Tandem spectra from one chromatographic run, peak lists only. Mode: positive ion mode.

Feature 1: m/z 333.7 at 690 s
# above 15% of base peak
91.1 188.3 206.4 238.4 241.5 333.7
# below 15%
92.1 95.2 101.2 187.3 205.4 240.5 284.5 293.5

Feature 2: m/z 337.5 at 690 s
# above 15% of base peak
337.5
# below 15%
81.2 95.1 95.2 107.2 109.2 113.2 173.5 193.3 259.4 287.4 305.5 305.5 337.6

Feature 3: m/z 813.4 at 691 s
# above 15% of base peak
313.6 314.6 552.1 553.1
# below 15%
239.5 465.7 539.8 540.8

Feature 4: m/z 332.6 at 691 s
# above 15% of base peak
91.1 187.3 205.4 237.4 240.5 332.7
# below 15%
81.2 95.2 109.2 121.2 189.4 223.4 251.4 283.5

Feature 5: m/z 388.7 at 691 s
# above 15% of base peak
261.4 279.5 289.5 307.5 308.5 321.5 347.5
# below 15%
95.2 109.2 173.5 290.5 293.5 339.6 348.5

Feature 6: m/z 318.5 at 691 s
# above 15% of base peak
181.3 237.4 255.4 269.4
# below 15%
111.2 163.3 209.4 219.4 256.4

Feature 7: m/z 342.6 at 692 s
# above 15% of base peak
149.2 191.3 201.4 229.4 247.4 257.4 275.4 279.5 293.5 311.5 325.5
# below 15%
276.4 280.5 293.5

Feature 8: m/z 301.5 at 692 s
# above 15% of base peak
111.2 181.3 209.4 237.4 255.4
# below 15%
81.2 83.1 95.2 109.2 121.2 163.3 173.3 191.3 219.4

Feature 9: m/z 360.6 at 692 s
# above 15% of base peak
81.2 95.2 109.2 121.2 229.4 247.5 265.5 275.5 279.5 293.5 325.6
# below 15%
133.2 147.3 343.6

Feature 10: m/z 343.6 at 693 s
# above 15% of base peak
81.2 95.2 109.2 121.2 229.4 265.5 275.5 276.4 279.5 280.5 293.5 294.5 326.5 343.5

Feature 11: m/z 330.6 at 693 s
# above 15% of base peak
81.2 95.2 109.2 121.2 123.2 135.3 139.2 173.3 173.5 217.4 235.4 263.5 281.5 330.6

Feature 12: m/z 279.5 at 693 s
# above 15% of base peak
219.3 279.4 279.5
# below 15%
81.2 95.2 109.2 149.2 191.3 201.2 205.3 219.4 220.3 247.4 279.5

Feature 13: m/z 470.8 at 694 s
# above 15% of base peak
71.2 85.2 89.1 121.2 133.2 173.5 177.3 215.4 270.5 327.5 429.7 453.8 454.8 470.9

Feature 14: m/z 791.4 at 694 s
# above 15% of base peak
115.2 117.2 173.5 175.3 233.4 291.5 791.4
# below 15%
118.2 176.3 231.4 449.9 561.6 774.3 775.3

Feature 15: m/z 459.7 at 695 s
# above 15% of base peak
95.2 109.2 173.5 427.6 443.7 459.7 459.7 459.7 459.8
# below 15%
107.2 109.2 133.2 149.2 173.5

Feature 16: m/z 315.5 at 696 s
# above 15% of base peak
67.1 81.2 95.2 107.2 109.2 121.2 187.3 189.4 205.4 237.4 239.4 251.4 267.5 315.5

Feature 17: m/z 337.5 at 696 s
# above 15% of base peak
89.1 321.6 337.5
# below 15%
71.2 81.2 119.2 121.2 173.5 195.3 245.4 287.5 305.5 305.5 337.6

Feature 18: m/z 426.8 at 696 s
# above 15% of base peak
71.2 81.2 85.2 89.1 101.2 107.2 109.2 133.2 177.3 283.5 345.5 377.6 385.6 409.7

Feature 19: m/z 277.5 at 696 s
# above 15% of base peak
57.1 71.2 85.2 89.1 133.2 151.2 199.3 245.4
# below 15%
130.2 143.2 157.3 171.3 277.5 277.5

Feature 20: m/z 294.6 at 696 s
# above 15% of base peak
57.1 71.2 85.2 89.1 109.2 133.2 149.3 151.2 235.4 263.4 277.5 277.5
# below 15%
95.2 137.2

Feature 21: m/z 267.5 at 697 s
# above 15% of base peak
81.2 95.2 109.2 133.2 189.4 207.4 235.4 239.4 267.5
# below 15%
57.1 67.1 121.2 147.3 217.4

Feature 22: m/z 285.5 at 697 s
# above 15% of base peak
189.4 207.4 235.4 253.4
# below 15%
95.2 109.2 119.2 123.2 133.2 151.3 199.3 217.4 267.5 271.5

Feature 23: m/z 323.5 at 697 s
# above 15% of base peak
323.5
# below 15%
81.2 95.2 109.2 121.2 135.2 149.2 163.3 173.5 221.3 277.5 283.5 291.5 323.5

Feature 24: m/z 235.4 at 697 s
# above 15% of base peak
67.1 81.2 91.1 93.2 95.2 119.2 123.2 133.2 137.2 151.3 189.4 207.4 217.4 235.4

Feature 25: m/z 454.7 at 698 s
# above 15% of base peak
173.5 199.4 405.6
# below 15%
89.1 93.2 95.2 107.2 109.2 191.3 239.4 405.6 419.7 437.7 454.7

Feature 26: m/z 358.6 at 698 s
# above 15% of base peak
81.2 83.2 95.2 109.2 116.2 125.2 135.3 173.5 189.3 203.3 263.5 291.5 309.5 358.7

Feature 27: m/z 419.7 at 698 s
# above 15% of base peak
93.2 95.2 107.2 109.2 173.5 179.3 219.4 271.5 345.5 373.6 387.6 389.6 403.6 405.6

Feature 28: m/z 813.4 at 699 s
# above 15% of base peak
313.6 314.6 552.1 553.1
# below 15%
239.5 465.7 539.8 540.8

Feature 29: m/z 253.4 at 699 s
# above 15% of base peak
81.2 95.2 123.2 133.2 179.3 189.4 193.3 207.4 221.4 235.4 253.4
# below 15%
109.2 119.2 198.3

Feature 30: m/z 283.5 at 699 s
# above 15% of base peak
57.1 69.1 71.2 95.2 107.2 109.2 121.2 123.2 153.2 163.3 205.4 233.4 251.4 283.5

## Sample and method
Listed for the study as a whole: Synechococcus, environmental samples
Acquired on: Orbitrap ID-X
Method: Orbitrap ID-X, positive mode, MS2
Extract: PPL solid-phase extraction
Dataset: DOM Interlab-LCMS 2021 - lab13
